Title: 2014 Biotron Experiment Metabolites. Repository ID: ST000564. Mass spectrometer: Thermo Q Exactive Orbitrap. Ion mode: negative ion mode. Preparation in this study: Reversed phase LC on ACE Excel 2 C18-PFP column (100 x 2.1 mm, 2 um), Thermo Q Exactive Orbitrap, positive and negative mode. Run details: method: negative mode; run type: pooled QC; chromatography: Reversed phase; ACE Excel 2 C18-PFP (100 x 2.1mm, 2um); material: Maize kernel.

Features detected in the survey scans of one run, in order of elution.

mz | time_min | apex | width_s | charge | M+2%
418.1283 | 1.09 | 6.0e4 | 3 | - | -
386.9118 | 1.09 | 4.7e4 | 2 | - | -
132.9733 | 1.09 | 3.6e5 | 2 | - | -
499.0904 | 1.09 | 8.3e4 | 12 | - | -
141.0306 | 1.09 | 3.4e4 | 51 | - | -
202.0049 | 1.10 | 1.2e5 | 16 | - | -
861.2100 | 1.10 | 7.7e4 | 6 | - | -
194.9886 | 1.10 | 4.1e4 | 3 | - | -
71.0131 | 1.11 | 3.5e5 | 2 | - | -
664.1589 | 1.11 | 7.0e4 | 5 | - | -
606.0741 | 1.11 | 6.6e4 | 12 | - | -
144.0302 | 1.11 | 6.3e4 | 4 | - | -
387.3160 | 1.11 | 4.1e4 | 3 | - | -
89.0240 | 1.12 | 4.5e5 | 2 | - | -
133.0547 | 1.12 | 3.4e5 | 4 | - | -
192.9697 | 1.12 | 1.3e5 | 12 | - | -
627.0699 | 1.12 | 5.4e4 | 3 | - | -
217.9917 | 1.12 | 4.5e4 | 6 | - | -
133.0469 | 1.12 | 1.6e5 | 5 | - | -
539.0528 | 1.12 | 6.5e4 | 4 | - | -
995.2306 | 1.12 | 4.1e4 | 3 | - | -
78.9583 | 1.12 | 4.0e4 | 2 | - | -
487.1303 | 1.12 | 3.9e4 | 4 | - | -
133.0308 | 1.13 | 5.0e5 | 8 | - | -
647.0992 | 1.13 | 1.7e5 | 9 | - | -
579.0257 | 1.13 | 1.3e5 | 31 | - | -
675.0963 | 1.13 | 1.2e5 | 7 | 1 | -
685.0528 | 1.13 | 5.6e4 | 7 | - | -
471.0661 | 1.13 | 4.7e4 | 3 | - | -
404.9988 | 1.13 | 3.7e4 | 4 | - | -
653.1168 | 1.13 | 3.7e5 | 9 | 1 | -
607.1728 | 1.13 | 1.4e5 | 9 | - | -
141.0194 | 1.13 | 1.0e5 | 68 | - | -
480.0773 | 1.13 | 6.4e4 | 2 | - | -
415.0259 | 1.13 | 5.1e4 | 3 | - | -
127.0037 | 1.13 | 4.2e4 | 6 | - | -
669.0815 | 1.14 | 9.8e4 | 9 | 1 | -
332.0313 | 1.14 | 8.6e4 | 14 | - | -
400.9944 | 1.14 | 4.8e4 | 6 | - | -
290.9937 | 1.14 | 4.7e4 | 6 | - | -
